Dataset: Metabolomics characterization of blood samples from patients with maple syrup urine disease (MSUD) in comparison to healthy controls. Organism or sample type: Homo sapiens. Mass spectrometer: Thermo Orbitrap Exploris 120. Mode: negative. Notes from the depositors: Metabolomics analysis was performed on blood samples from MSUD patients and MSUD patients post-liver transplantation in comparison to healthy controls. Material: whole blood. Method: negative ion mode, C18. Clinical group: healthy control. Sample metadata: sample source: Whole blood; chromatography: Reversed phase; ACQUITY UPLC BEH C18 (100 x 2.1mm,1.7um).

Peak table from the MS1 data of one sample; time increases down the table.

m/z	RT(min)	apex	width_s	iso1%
117.9287	0.73	4.8e5	2	-
130.9649	0.73	8.1e4	10	-
117.9287	0.74	4.8e5	11	-
159.9392	0.74	4.2e5	3	-
136.8920	0.74	3.0e5	2	-
218.8520	0.74	4.9e4	12	-
66.0098	0.74	1.8e5	7	-
217.8539	0.75	1.9e5	31	-
214.8594	0.75	9.4e4	27	-
164.0717	0.75	3.9e5	2	-
114.9341	0.75	2.2e5	2	-
100.9336	0.76	2.5e5	2	-
136.8919	0.76	2.5e5	1	-
121.0295	0.77	5.1e4	3	-
160.9390	0.77	7.3e4	9	-
160.0377	0.78	2.0e5	3	-
178.9658	0.78	7.2e4	11	-
156.9909	0.78	2.8e5	2	-
121.0156	0.78	1.2e5	14	-
164.0717	0.78	3.3e5	6	-
78.9189	0.79	7.7e5	3	-
207.9424	0.80	8.8e4	9	-
93.0207	0.81	2.2e5	9	-
156.9912	0.82	2.1e5	1	-
160.0378	0.83	2.0e5	2	-
145.9613	0.83	5.1e4	1	-
220.9602	0.84	4.3e5	15	-
176.9501	0.84	1.5e5	10	-
78.9189	0.84	7.9e5	3	-
100.9336	0.85	3.6e5	2	-
121.0156	0.85	1.0e5	4	-
202.9874	0.86	7.3e4	5	-
66.0098	0.88	1.8e5	3	-
147.9589	0.88	1.6e5	8	-
100.9336	0.89	3.5e5	1	-
164.0717	0.89	2.6e5	3	-
93.0208	0.89	1.8e5	2	-
176.9501	0.89	1.4e5	2	7
117.9288	0.89	4.0e5	1	-
187.0099	0.90	3.0e5	12	-
93.0207	0.90	2.2e5	7	-
176.9703	0.90	1.7e5	4	-
130.9442	0.90	8.7e4	8	-
100.9336	0.91	4.1e5	6	-
176.9501	0.91	1.6e5	3	7
121.0156	0.91	1.0e5	3	-
235.9801	0.91	7.5e4	4	-
134.8949	0.92	3.3e5	2	-
124.0404	0.92	4.7e4	9	-
78.9189	0.93	7.8e5	3	-
180.0666	0.93	5.0e5	4	11
160.9390	0.93	6.4e4	4	-
118.0159	0.93	8.3e4	24	-
141.0170	0.94	5.7e5	5	-
176.9703	0.94	1.8e5	1	-
158.9391	0.94	7.2e5	3	-
135.0312	0.94	4.4e5	2	6
222.9556	0.95	1.9e5	59	-
135.0313	0.96	3.4e5	3	-
93.0208	0.96	1.9e5	2	-
121.0156	0.96	1.0e5	13	-
163.9526	0.96	1.0e5	26	-
160.9390	0.96	6.9e4	2	-
164.0717	0.96	2.8e5	4	-
78.9189	0.97	7.7e5	1	-
100.9336	0.97	3.7e5	3	-
176.9501	0.97	1.5e5	2	-
130.0874	0.97	5.3e5	4	-
307.0473	0.98	5.8e4	9	-
235.9798	0.98	8.5e4	4	-
235.9660	0.98	4.6e4	11	-
176.9703	0.99	1.8e5	3	-
130.0874	0.99	6.0e5	1	-
147.9588	0.99	1.4e5	3	-
158.9391	1.00	6.7e5	2	-
216.8538	1.00	6.6e5	6	-
117.9287	1.00	3.7e5	2	-
130.9649	1.00	8.0e4	21	-
130.0874	1.01	5.4e5	3	-
164.0717	1.01	2.8e5	7	-
176.9703	1.01	1.7e5	2	-
176.9501	1.01	1.6e5	4	-
235.9675	1.01	4.7e4	5	-
120.0316	1.01	4.3e5	2	-
78.9189	1.01	7.7e5	1	-
117.9287	1.01	3.9e5	2	-
164.0717	1.01	2.4e5	1	-
160.9390	1.01	6.8e4	4	-
100.9336	1.02	3.4e5	7	-
120.0317	1.03	3.7e5	2	-
117.9288	1.03	3.1e5	1	-
147.9588	1.03	1.4e5	1	-
207.9424	1.03	9.8e4	15	-
78.9189	1.03	7.7e5	2	-
176.9703	1.03	1.6e5	2	-
144.9235	1.05	1.3e5	19	-
175.9525	1.05	6.1e4	35	-
160.9390	1.06	6.6e4	7	-
135.0425	1.06	1.5e5	5	-
120.0316	1.07	4.0e5	2	-
176.9501	1.08	1.5e5	3	-
89.0244	1.09	3.3e5	1	-
158.9392	1.10	5.7e5	3	-
117.9287	1.10	3.7e5	4	-
187.0099	1.10	1.6e5	13	-
235.9663	1.10	5.0e4	8	-
225.1245	1.10	3.1e5	2	-
147.9589	1.11	1.5e5	11	-
176.9501	1.12	1.6e5	2	-
235.9673	1.12	4.6e4	4	-
141.0170	1.13	5.7e5	15	-
120.0316	1.13	4.0e5	3	-
78.9189	1.13	7.8e5	3	-
117.9287	1.13	3.6e5	3	-
191.9838	1.13	7.8e4	31	-
194.9059	1.13	6.7e4	21	-
176.9703	1.14	1.7e5	2	-
178.9658	1.14	7.5e4	32	-
89.0244	1.15	3.7e5	15	-
93.0207	1.15	2.2e5	7	-
93.0208	1.16	1.8e5	2	-
176.9501	1.16	1.5e5	1	-
235.9802	1.16	6.5e4	16	-
216.8538	1.19	4.8e5	2	-
164.0717	1.19	2.9e5	6	-
162.8935	1.19	4.9e4	55	-
174.9547	1.20	4.0e5	37	-
371.9203	1.20	5.4e4	47	-
409.8292	1.21	4.5e4	33	-
161.0456	1.22	1.2e5	9	-
130.9649	1.22	8.5e4	28	-
312.8229	1.22	5.9e4	45	-
66.0098	1.23	1.8e5	9	-
176.9501	1.23	1.6e5	4	7
369.9250	1.23	1.4e5	51	-
176.9703	1.23	1.8e5	5	10
160.0380	1.23	1.8e5	2	-
126.9050	1.23	4.5e4	66	-
135.0425	1.24	1.4e5	5	-
411.9356	1.24	1.2e5	51	-
176.9501	1.24	1.4e5	1	-
100.9336	1.25	3.1e5	3	-
147.9588	1.25	1.5e5	4	-
93.0207	1.26	2.2e5	4	-
160.0377	1.26	2.2e5	3	-
75.0088	1.26	1.2e5	15	-
160.9390	1.26	6.4e4	4	-
141.0169	1.27	5.2e5	1	-
176.9501	1.27	1.5e5	3	-
135.0430	1.28	1.4e5	1	-
66.0098	1.28	1.8e5	1	-
93.0207	1.29	2.3e5	4	-
237.9779	1.29	7.2e4	61	-
222.9611	1.29	6.8e4	57	-
144.9235	1.31	1.2e5	10	-
141.0169	1.31	5.5e5	5	-
235.9780	1.31	2.6e5	57	-
66.0098	1.31	1.9e5	6	-
235.9660	1.32	5.0e4	13	-
220.9602	1.33	4.6e5	25	-
121.0156	1.33	1.1e5	9	-
100.9336	1.33	3.1e5	9	-
176.9501	1.33	1.6e5	2	-
164.0717	1.33	2.8e5	12	-
135.0425	1.34	1.4e5	4	-
176.9703	1.34	1.9e5	5	-
161.0456	1.35	1.1e5	7	-
207.9424	1.35	1.1e5	21	-
233.8671	1.35	1.1e5	52	-
370.9228	1.35	1.6e5	53	-
118.9269	1.35	9.9e4	16	-
237.9715	1.35	7.5e4	60	-
158.9391	1.36	6.7e5	5	3
412.9331	1.36	9.4e4	43	-
112.0153	1.36	8.6e4	8	-
141.0169	1.37	5.1e5	3	-
120.0317	1.37	3.8e5	2	-
160.0377	1.37	2.2e5	4	-
117.9287	1.38	3.3e5	2	-
410.9379	1.38	6.8e4	47	-
89.0244	1.39	3.2e5	4	-
144.9235	1.39	1.1e5	1	-
216.8538	1.39	4.8e5	14	-
174.9547	1.39	4.1e5	8	-
176.9501	1.39	1.7e5	5	-
147.9589	1.39	1.5e5	8	-
160.0380	1.40	2.0e5	1	-
66.0098	1.40	1.8e5	5	-
232.8694	1.40	7.5e4	52	-
75.0088	1.41	1.1e5	10	-
176.9703	1.42	1.7e5	4	-
80.9168	1.42	7.7e5	1	-
93.0207	1.42	2.2e5	5	-
175.9526	1.42	5.9e4	18	-
120.0317	1.43	3.7e5	1	-
161.0455	1.43	1.1e5	3	-
117.9287	1.44	3.1e5	2	-
176.9501	1.44	1.6e5	4	6
161.9356	1.44	2.4e5	3	-
89.0244	1.45	3.2e5	5	-
117.0207	1.45	5.6e4	60	-
220.9602	1.45	4.5e5	4	-
238.9688	1.46	2.6e5	63	-
141.0170	1.47	5.3e5	3	-
235.9659	1.47	4.6e4	15	-
174.9547	1.48	4.1e5	3	-
117.9287	1.48	2.9e5	4	-
100.9336	1.48	2.8e5	3	-
160.0378	1.48	2.3e5	2	-
176.9703	1.48	1.7e5	1	-
413.9308	1.48	5.2e4	42	-
120.0316	1.49	4.3e5	6	-
207.9424	1.49	1.2e5	6	-
100.9336	1.50	2.5e5	1	-
220.9602	1.51	4.5e5	2	-
100.9336	1.51	2.3e5	1	-
93.0207	1.51	2.2e5	2	-
206.9444	1.51	4.5e4	53	-
160.9312	1.51	4.9e4	2	-
174.9547	1.52	4.2e5	11	-
203.9461	1.52	3.2e5	2	-
117.9287	1.52	2.7e5	2	-
93.0206	1.52	2.2e5	3	-
157.9447	1.52	9.4e4	4	-
130.9441	1.52	7.9e4	1	-
240.9685	1.52	7.4e4	60	-
160.9313	1.52	6.3e4	3	-
163.9526	1.52	1.1e5	33	-
78.9189	1.53	7.8e5	4	-
220.9602	1.53	4.6e5	11	-
121.0156	1.53	1.2e5	3	-
398.9175	1.53	6.4e4	28	-
160.9385	1.53	2.2e5	9	-
176.9703	1.53	1.8e5	4	-
176.9501	1.53	1.6e5	14	-
356.9072	1.53	1.1e5	44	-
355.9094	1.53	1.1e5	40	-
396.9222	1.53	4.9e4	27	-
117.9287	1.54	2.6e5	4	-
202.9874	1.54	1.9e5	33	-
207.9424	1.54	1.1e5	5	-
217.0031	1.54	4.7e5	42	8
514.7133	1.54	6.7e4	1	48
161.0455	1.55	1.3e5	41	10
141.0169	1.55	6.1e5	4	-
89.0244	1.55	3.3e5	5	-
115.9207	1.55	1.3e5	2	-
188.9863	1.55	1.3e5	2	-
397.9199	1.55	9.6e4	35	-
191.9838	1.55	7.9e4	28	-
127.0015	1.56	2.8e5	2	-
162.9312	1.56	2.5e5	8	-
174.9512	1.56	1.9e5	2	-
172.9914	1.56	1.3e5	2	-
142.9250	1.56	4.3e5	5	-
141.9286	1.56	1.2e5	4	-
137.0357	1.56	7.8e4	1	-
373.2093	1.57	1.1e5	2	-
160.9311	1.57	8.5e4	5	-
141.0169	1.57	7.2e5	3	-
138.0561	1.57	3.0e5	1	-
129.0557	1.57	1.7e5	2	-
281.9712	1.58	8.3e4	1	-
165.0750	1.58	2.7e5	2	-
147.0451	1.58	1.3e5	1	-
124.0404	1.59	4.8e4	6	-
120.0316	1.59	4.1e5	4	-
190.0543	1.59	3.5e5	2	-
162.9338	1.59	3.3e5	6	9
165.0418	1.60	1.1e5	2	-
160.9315	1.60	8.1e4	5	-
236.9797	1.60	4.8e4	58	-
187.0976	1.60	2.8e5	2	11
289.9797	1.60	4.7e4	2	-
175.9525	1.60	4.5e4	2	-
191.1077	1.60	4.6e5	1	-
117.9287	1.60	2.5e5	19	-
418.1291	1.60	1.0e5	2	-
188.0023	1.60	9.1e4	2	-
143.9157	1.60	8.6e4	5	-
254.0670	1.60	6.5e4	2	-
392.1498	1.60	6.1e4	1	-
147.0452	1.61	5.0e5	2	9
89.0244	1.61	3.6e5	2	-
341.0315	1.61	2.8e5	2	14
340.0336	1.61	2.0e5	2	12
327.0160	1.61	1.3e5	2	-
160.9320	1.61	1.0e5	4	-
446.0890	1.61	9.9e4	1	-
131.0714	1.61	8.5e4	3	-
237.9164	1.61	8.5e4	10	-
246.0748	1.61	7.8e4	2	-
426.1900	1.61	6.3e4	2	-
445.0914	1.61	6.2e4	1	-
301.0849	1.61	5.3e4	2	-
165.0689	1.61	4.8e4	1	-
238.9128	1.61	3.2e5	11	-
235.0976	1.61	3.1e5	2	17
73.0295	1.61	9.1e4	2	-
243.1238	1.61	8.5e4	5	-
435.6880	1.61	6.8e4	2	44
326.0181	1.61	6.1e4	2	-
281.1032	1.61	5.9e4	2	-
143.0714	1.61	5.7e4	6	-
206.9968	1.61	5.2e4	2	-
259.1187	1.61	4.6e4	3	-
204.9812	1.62	3.2e5	2	-
617.7374	1.62	8.4e4	1	80
335.0231	1.62	8.4e4	2	-
219.0776	1.62	7.1e4	2	-
215.0925	1.62	7.0e4	4	-
186.1136	1.62	4.6e4	3	-
411.1298	1.62	6.1e5	2	20
208.0615	1.62	4.9e5	2	10
459.0503	1.62	4.9e5	1	20
199.0071	1.62	1.2e5	1	-
185.0819	1.62	9.5e4	5	-
532.1973	1.62	6.8e4	1	-
474.1551	1.62	6.0e4	2	-
149.0343	1.62	5.4e4	79	-
201.1132	1.63	1.6e5	4	-
182.0458	1.63	9.8e4	2	-
239.9127	1.63	5.6e4	9	-
423.1523	1.63	5.6e4	2	-
283.1187	1.63	4.7e4	4	-
489.1790	1.63	4.6e4	3	74
277.9762	1.63	9.4e4	2	-
245.1395	1.63	8.3e4	3	-
940.7655	1.63	6.4e4	2	116
606.1876	1.63	5.4e4	3	-
478.1864	1.63	5.1e4	2	-
120.0316	1.64	4.2e5	4	-
89.0244	1.64	4.0e5	1	-
160.9311	1.64	9.9e4	7	-
484.7335	1.64	5.7e4	2	48
490.1868	1.64	5.2e4	2	-
172.0980	1.64	4.9e4	3	-
101.9338	1.64	2.5e5	6	-
406.1655	1.64	8.9e4	2	31
164.0354	1.64	8.8e4	2	-
375.1660	1.64	4.9e4	2	-
603.3130	1.64	4.7e4	1	-
263.1037	1.64	7.0e5	2	17
363.0290	1.64	2.9e5	2	14
159.1027	1.64	1.8e5	3	-
379.0445	1.64	1.0e5	2	-
227.1401	1.64	7.3e4	3	-
689.3549	1.64	6.9e4	2	-
228.9810	1.64	6.5e4	3	-
204.0796	1.64	5.5e4	3	-
291.1450	1.64	4.6e4	2	-
391.1511	1.65	2.9e5	2	24
229.1558	1.65	2.2e5	2	17
380.0423	1.65	1.5e5	2	18
165.0557	1.65	1.0e5	3	-
210.0772	1.65	8.8e4	2	-
285.0857	1.65	7.1e4	2	-
491.0764	1.65	6.6e4	2	-
366.0266	1.65	6.0e4	2	-
184.0979	1.65	5.3e4	2	-
727.3999	1.65	4.7e4	1	-
160.9384	1.65	2.9e5	10	-
383.1445	1.65	9.7e4	2	48
655.3606	1.65	8.0e4	1	60
217.0654	1.65	5.8e4	3	-
476.1709	1.65	4.5e4	4	-
179.0574	1.66	5.7e5	2	7
745.8973	1.66	6.9e4	3	54
151.0401	1.66	6.4e4	4	-
174.9512	1.66	6.1e5	5	-
104.0208	1.66	1.8e5	3	-
384.1218	1.66	7.9e4	3	65
204.0666	1.66	7.0e4	2	-
230.0128	1.66	4.8e4	2	-
389.1354	1.67	9.5e4	2	-
261.1343	1.67	9.3e4	2	-
137.0244	1.67	7.7e4	4	-
763.3688	1.67	7.1e4	2	40
174.0559	1.67	5.6e4	2	-
215.1289	1.67	3.7e5	2	11
610.1904	1.67	7.4e4	3	60
285.1820	1.67	7.1e4	4	-
225.1132	1.67	7.0e4	11	-
195.1139	1.67	6.8e4	2	-
257.9691	1.67	6.2e4	2	-
460.1760	1.67	6.0e4	2	-
413.2407	1.67	5.0e4	2	-
78.9189	1.68	7.7e5	1	-
238.0721	1.68	4.6e5	2	12
142.0662	1.68	1.9e5	2	-
157.9447	1.68	1.6e5	28	-
93.0345	1.68	1.2e5	3	-
181.0870	1.68	1.0e5	4	-
173.9911	1.68	9.1e4	2	-
245.1296	1.68	2.9e5	2	13
145.0870	1.68	2.1e5	1	-
444.0542	1.68	5.6e4	1	-
254.1034	1.68	5.0e4	4	-
420.1811	1.69	2.6e5	2	23
104.0208	1.69	2.2e5	1	-
